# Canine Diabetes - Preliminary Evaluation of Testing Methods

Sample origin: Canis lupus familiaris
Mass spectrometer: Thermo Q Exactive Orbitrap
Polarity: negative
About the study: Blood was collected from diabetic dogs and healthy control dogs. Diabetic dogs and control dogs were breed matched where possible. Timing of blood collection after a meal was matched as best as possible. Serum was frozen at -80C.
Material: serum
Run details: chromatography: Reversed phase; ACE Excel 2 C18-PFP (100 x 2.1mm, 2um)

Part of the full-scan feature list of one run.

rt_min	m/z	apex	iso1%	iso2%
1.06	146.939	2.0e5	-	-
1.06	260.089	1.6e5	12	-
1.06	89.075	1.0e5	-	-
1.06	88.899	9.9e4	-	-
1.06	264.966	8.1e4	-	-
1.06	257.819	8.0e4	-	-
1.07	298.917	1.9e5	-	-
1.07	394.074	8.3e4	-	-
1.07	152.996	1.8e5	-	-
1.08	163.025	4.7e5	-	-
1.08	222.008	1.6e5	-	-
1.08	112.999	2.3e5	-	-
1.08	293.081	1.6e5	12	-
1.08	139.051	1.1e5	-	-
1.08	155.874	9.4e4	-	-
1.09	196.073	4.6e5	-	-
1.09	236.969	8.9e4	-	-
1.09	263.052	1.4e5	-	-
1.09	149.045	7.6e4	-	-
1.10	164.836	4.4e5	-	-
1.10	215.015	3.0e5	10	36
1.10	225.044	2.4e5	12	-
1.10	247.093	1.2e5	-	-
1.10	158.847	8.5e4	-	-
1.10	131.035	3.2e5	6	-
1.10	100.988	1.4e5	-	-
1.10	196.011	8.1e4	-	-
1.10	349.120	7.5e4	-	-
1.10	218.946	4.0e5	-	-
1.10	175.025	3.8e5	9	-
1.10	97.004	1.2e5	-	-
1.10	184.059	1.1e5	-	-
1.10	178.884	1.1e5	-	-
1.10	259.986	9.2e4	-	-
1.10	251.973	8.6e4	-	-
1.10	270.010	8.5e4	-	-
1.11	156.975	6.4e5	4	9
1.11	262.002	3.5e5	9	-
1.11	191.020	3.5e5	7	-
1.11	160.062	2.6e5	9	-
1.11	172.941	1.9e5	-	-
1.11	164.947	1.7e5	-	-
1.11	240.928	1.1e5	-	-
1.11	157.025	9.8e4	-	-
1.11	170.871	9.6e4	-	-
1.11	420.193	8.2e4	-	-
1.11	246.029	2.8e5	8	-
1.11	132.995	2.8e5	-	-
1.11	148.955	2.6e5	-	-
1.11	146.961	2.5e5	-	-
1.11	242.943	1.8e5	-	-
1.11	118.015	1.4e5	-	-
1.11	168.981	1.2e5	-	-
1.11	83.013	9.6e4	-	-
1.11	151.007	8.5e4	-	-
1.11	210.972	8.3e4	-	-
1.12	180.973	2.5e5	-	-
1.12	89.010	1.9e5	-	-
1.12	233.028	1.3e5	-	-
1.12	226.918	9.2e4	-	-
1.12	114.056	7.9e4	-	-
1.13	193.017	2.1e5	-	-
1.13	163.061	1.1e5	-	-
1.13	250.986	1.1e5	-	-
1.13	187.035	8.4e4	-	-
1.13	187.022	2.9e5	4	-
1.13	248.960	2.1e5	-	-
1.13	226.978	1.1e5	-	-
1.13	248.993	1.1e5	-	-
1.13	176.994	1.1e5	-	-
1.14	231.012	1.8e5	-	-
1.14	215.104	7.8e4	-	-
1.14	103.004	3.5e5	-	-
1.14	145.062	1.8e5	-	-
1.15	130.051	2.9e5	4	-
1.15	115.040	1.7e5	-	-
1.15	198.936	9.4e4	-	-
1.15	197.808	9.3e4	-	-
1.16	169.062	2.7e5	10	-
1.16	418.903	1.5e5	12	-
1.16	203.067	1.1e5	-	-
1.17	155.010	3.2e5	-	-
1.17	208.953	1.1e5	-	-
1.17	111.020	1.4e5	-	-
1.17	236.060	8.4e4	-	-
1.17	235.039	3.0e5	-	-
1.17	224.999	1.8e5	-	-
1.17	323.028	8.6e4	-	-
1.18	88.935	3.7e5	-	-
1.18	161.009	1.5e5	-	-
1.18	147.086	1.2e5	-	-
1.18	90.992	5.4e5	-	-
1.18	88.966	2.6e5	-	-
1.18	278.124	1.8e5	-	-
1.18	158.046	1.7e5	-	-
1.18	74.024	1.2e5	-	-
1.18	158.015	1.1e5	-	-
1.18	228.049	8.6e4	-	-
1.18	89.096	7.5e4	-	-
1.18	129.017	5.8e5	-	-
1.18	217.083	1.1e5	-	-
1.18	313.051	8.5e4	-	-
1.19	126.998	9.3e4	-	-
1.19	148.980	3.2e5	-	-
1.19	262.972	4.2e5	-	-
1.19	232.939	2.8e5	-	-
1.19	202.005	1.2e5	24	-
1.19	268.978	1.2e5	-	-
1.20	188.949	2.5e5	-	-
1.20	269.025	1.9e5	-	-
1.20	240.911	8.6e4	-	-
1.20	110.025	7.9e4	-	-
1.20	148.025	7.7e4	-	-
1.20	307.035	5.2e5	12	-
1.20	232.975	4.4e5	-	-
1.21	146.046	2.9e5	-	-
1.21	220.976	1.6e5	-	-
1.21	231.031	9.6e4	-	-
1.21	96.969	6.1e5	-	-
1.21	224.023	4.4e5	-	-
1.21	253.094	2.1e5	-	-
1.21	306.962	2.0e5	-	-
1.21	269.088	1.7e5	-	-
1.21	251.077	1.0e5	-	-
1.21	350.952	8.3e4	-	-
1.21	244.991	3.2e5	-	-
1.21	264.966	2.9e5	-	-
1.21	125.001	2.8e5	-	-
1.21	306.998	2.8e5	-	-
1.21	330.996	1.6e5	-	-
1.21	193.035	1.3e5	-	-
1.21	202.978	1.2e5	-	-
1.22	117.019	5.6e5	-	-
1.22	208.974	5.1e5	-	-
1.22	221.078	4.8e5	-	-
1.22	188.002	3.9e5	12	-
1.22	71.013	3.6e5	-	-
1.22	203.014	3.3e5	-	-
1.22	115.021	2.8e5	-	-
1.22	100.988	1.9e5	-	-
1.22	375.022	1.4e5	-	-
1.22	144.030	1.3e5	-	-
1.22	313.004	1.3e5	-	-
1.22	245.027	1.1e5	-	-
1.22	254.034	1.1e5	-	-
1.22	93.008	1.0e5	-	-
1.22	258.096	1.0e5	-	-
1.22	88.040	4.6e5	-	-
1.22	178.994	2.8e5	-	-
1.22	221.012	2.8e5	-	-
1.22	115.004	2.1e5	-	-
1.22	92.007	1.8e5	-	-
1.22	243.060	1.8e5	-	-
1.22	128.035	1.4e5	-	-
1.22	247.031	9.4e4	-	-
1.22	217.083	4.7e5	-	-
1.22	210.088	2.2e5	-	-
1.22	188.093	1.5e5	-	-
1.22	167.023	9.3e4	-	-
1.22	163.061	8.0e4	-	-
1.23	278.124	5.1e5	8	-
1.23	278.981	1.7e5	-	-
1.23	368.120	1.3e5	-	-
1.23	188.056	1.1e5	-	-
1.23	217.012	9.3e4	-	-
1.23	323.007	8.8e4	-	-
1.23	270.944	1.4e5	-	-
1.23	191.020	1.1e5	-	-
1.23	92.025	8.5e4	-	-
1.23	173.009	2.8e5	-	-
1.24	147.030	1.2e5	-	-
1.24	208.983	9.0e4	-	-
1.24	145.014	1.7e5	-	-
1.24	91.028	5.3e5	-	-
1.24	324.093	1.4e5	-	-
1.25	169.062	1.9e5	-	-
1.25	208.954	1.2e5	-	-
1.25	112.004	1.0e5	-	-
1.25	290.068	8.5e4	-	-
1.25	218.982	5.6e5	7	-
1.25	88.900	1.3e5	-	-
1.25	180.050	9.2e4	-	-
1.26	247.057	3.2e5	11	-
1.26	165.023	1.9e5	-	-
1.26	222.936	1.4e5	-	-
1.26	225.062	1.0e5	-	-
1.27	103.015	1.5e5	-	-
1.27	133.051	7.9e4	-	-
1.27	197.808	2.0e5	-	-
1.27	299.050	8.9e4	-	-
1.28	277.067	2.4e5	11	-
1.28	195.811	1.6e5	-	-
1.28	199.805	9.8e4	-	-
1.29	88.004	2.6e5	-	-
1.29	217.119	4.0e5	11	-
1.30	192.034	2.6e5	-	-
1.32	246.042	1.0e5	-	-
1.32	146.046	3.3e5	9	-
1.32	221.030	1.0e5	8	-
1.33	100.988	1.1e5	-	-
1.33	180.034	1.2e5	-	-
1.33	257.819	9.6e4	-	-
1.33	145.025	9.4e4	-	-
1.34	255.822	1.1e5	-	-
1.34	351.057	8.9e4	-	-
1.35	245.078	2.4e5	12	-
1.35	144.030	4.0e5	6	-
1.35	291.083	3.2e5	13	-
1.35	92.007	1.6e5	-	-
1.35	335.073	1.2e5	7	-
1.36	111.020	2.5e5	8	-
1.36	169.018	8.3e4	-	-
1.37	281.054	2.1e5	9	29
1.38	133.051	2.5e5	4	-
1.38	88.965	1.9e5	-	-
1.39	164.039	1.8e5	-	-
1.39	216.031	4.6e5	6	5
1.39	278.001	1.9e5	12	-
1.39	293.974	8.0e4	-	-
1.39	97.004	7.6e4	-	-
1.39	178.884	1.0e5	-	-
1.40	89.075	1.4e5	-	-
1.40	210.972	7.7e4	-	-
1.40	88.899	1.5e5	-	-
1.41	100.988	1.3e5	-	-
1.41	89.077	1.1e5	-	-
1.41	88.901	9.8e4	-	-
1.41	131.046	9.0e4	-	-
1.42	153.030	9.4e4	-	-
1.42	355.040	8.9e4	11	-
1.42	174.041	6.0e5	7	-
1.42	311.050	1.5e5	13	-
1.43	341.029	1.1e5	-	-
1.43	94.925	7.4e4	-	-
1.43	222.947	7.4e4	-	-
1.43	166.924	8.4e4	-	-
1.45	126.936	1.4e5	-	-
1.45	89.010	2.0e5	-	-
1.46	89.075	1.2e5	-	-
1.46	128.933	8.8e4	-	-
1.46	198.936	1.5e5	6	-
1.46	88.901	9.3e4	-	-
1.47	204.980	1.4e5	-	-
1.47	334.921	9.6e4	-	-
1.47	307.929	7.5e4	35	-
1.47	418.903	1.6e5	-	-
1.47	195.811	1.4e5	-	-
1.47	199.805	8.0e4	-	-
1.47	146.939	2.0e5	-	-
1.47	197.808	1.6e5	-	-
1.47	255.822	1.1e5	-	-
1.47	257.819	9.9e4	-	-
1.48	88.965	2.0e5	-	-
1.48	240.928	1.1e5	-	-
1.48	89.076	1.0e5	-	-
1.49	190.928	3.0e5	-	-
1.50	298.917	2.6e5	-	-
1.51	135.012	1.1e5	-	-
1.51	236.060	7.8e4	-	-
1.52	102.957	2.5e5	-	-
1.53	164.927	2.1e5	-	-
1.53	364.088	2.0e5	-	-
1.53	178.977	1.1e5	-	-
1.54	140.046	1.1e5	-	-
1.54	408.089	3.3e5	16	-
1.54	316.079	3.3e5	-	-
1.54	347.073	1.9e5	-	-
1.54	392.067	1.3e5	-	-
1.54	376.053	1.2e5	-	-
1.54	448.052	8.4e4	-	-
1.54	191.020	8.1e4	-	-
1.54	301.068	6.3e5	15	-
1.54	334.089	4.5e5	-	-
1.54	430.071	3.0e5	15	-
1.54	545.185	2.6e5	27	-
1.54	335.083	2.1e5	14	-
1.54	270.073	1.4e5	8	-
1.54	373.100	1.4e5	-	-
1.54	573.180	1.2e5	-	-
1.54	360.068	1.1e5	-	-
1.54	302.099	9.3e4	-	-
1.54	574.162	8.6e4	14	-
1.54	329.063	8.0e4	-	-
1.55	300.084	4.5e5	15	-
1.55	390.079	3.8e5	-	-
1.55	581.161	2.5e5	28	38
1.55	416.062	2.4e5	-	-
1.55	372.014	7.4e4	-	-
1.55	356.050	7.4e4	-	-
1.55	340.076	3.6e5	14	-
1.55	256.094	1.6e5	-	-
1.55	152.978	1.4e5	-	-
1.55	132.868	1.2e5	-	-
1.55	619.148	7.9e4	-	-
1.56	242.943	1.9e5	-	-
1.56	160.062	1.1e5	-	-
1.56	442.157	7.5e4	-	-
1.56	408.063	7.4e4	-	-
1.56	346.056	3.5e5	6	-
1.56	412.148	8.7e4	-	-
1.57	440.142	6.4e5	21	-
1.57	399.034	9.6e4	-	-
1.57	406.147	8.2e4	-	-
1.57	235.034	2.5e5	9	-
1.57	279.023	1.5e5	8	-
1.57	134.865	1.1e5	-	-
1.57	202.072	7.4e4	-	-
1.57	139.051	4.9e5	-	-
1.57	133.051	3.1e5	-	-
1.57	297.004	8.0e4	-	-
1.58	121.041	3.2e5	-	-
1.58	80.050	1.3e5	-	-
1.58	288.084	2.1e5	16	-
1.58	257.042	2.0e5	-	-
1.58	242.078	2.2e5	11	-
1.58	92.928	8.8e4	-	-
1.59	100.988	1.8e5	-	-
1.61	89.010	2.0e5	-	-
1.61	88.899	1.1e5	-	-
1.61	173.987	2.6e5	9	6
1.61	158.046	1.1e5	-	-
1.62	164.836	2.0e5	-	-
1.62	88.901	9.4e4	-	-
1.63	89.075	1.4e5	-	-
1.64	255.822	1.2e5	-	-
1.68	115.004	8.4e4	-	-
1.70	164.947	4.3e5	-	-
1.70	89.009	1.9e5	-	-
1.70	154.919	1.0e5	-	-
1.70	226.918	2.3e5	-	-
1.70	186.930	1.1e5	-	-
1.70	196.921	8.5e4	-	-
1.71	118.942	3.3e5	-	-
1.71	88.899	1.2e5	-	-
1.71	196.885	1.0e5	-	-
1.71	197.808	2.5e5	-	-
1.71	139.007	1.9e5	-	-
1.71	257.819	1.3e5	-	-
1.71	199.805	1.2e5	-	-
1.72	89.075	1.3e5	-	-
1.73	195.811	1.9e5	-	-
1.73	270.907	1.6e5	-	-
1.73	180.912	1.1e5	-	-
1.73	314.897	2.6e5	-	-
1.73	186.955	9.9e4	-	-
1.74	98.956	3.8e5	-	-
1.74	216.909	3.7e5	-	-
1.74	88.901	9.4e4	-	-
1.75	194.927	5.0e5	-	-
1.75	320.914	1.2e5	-	-
1.75	214.950	1.1e5	-	-
1.75	236.932	7.4e4	-	-
1.76	253.093	1.7e5	13	-
1.77	290.874	1.2e5	-	-
1.77	256.094	1.9e5	6	-
1.78	185.994	1.8e5	-	-
1.78	288.877	1.4e5	-	-
1.78	301.983	1.3e5	-	-
1.78	150.017	1.3e5	-	-
1.78	97.959	7.4e4	-	-
1.79	206.049	1.9e5	-	-
1.79	172.025	1.0e5	-	-
1.79	226.012	7.8e4	-	-
1.79	247.984	3.4e5	-	-
1.79	257.993	2.8e5	-	-
1.79	279.060	2.1e5	13	-
1.79	285.011	1.2e5	-	-
1.79	240.012	4.6e5	-	-
1.79	335.049	3.5e5	14	-
1.79	278.998	3.3e5	8	-
1.79	257.078	2.7e5	13	-
1.79	286.970	1.8e5	-	-
1.79	126.020	1.4e5	-	-
1.79	168.018	1.2e5	-	-
1.79	318.045	1.2e5	-	-
1.79	164.012	1.0e5	-	-
1.80	166.013	2.8e5	-	-
1.80	165.005	8.8e4	-	-
1.80	129.032	7.7e4	-	-
1.80	89.010	2.2e5	-	-
1.80	235.008	1.2e5	-	-
1.80	331.126	1.9e5	16	-
1.80	345.973	8.7e4	-	-
1.80	98.964	7.5e4	-	-
1.81	298.917	3.3e5	15	-
1.81	100.988	1.4e5	-	-
1.81	232.974	2.3e5	-	-
1.81	238.060	1.7e5	6	32
1.81	248.089	1.3e5	-	-
1.81	278.980	1.3e5	-	-
1.82	300.051	2.8e5	10	-
1.82	176.056	1.3e5	-	-
1.82	89.075	8.2e4	-	-
1.82	71.013	7.6e4	-	-
1.83	198.038	1.4e5	-	-
1.84	100.988	1.5e5	-	-
1.84	88.967	1.4e5	-	-
1.84	131.054	9.7e4	-	-
1.85	114.056	1.0e5	-	-
1.85	198.077	1.0e5	11	-
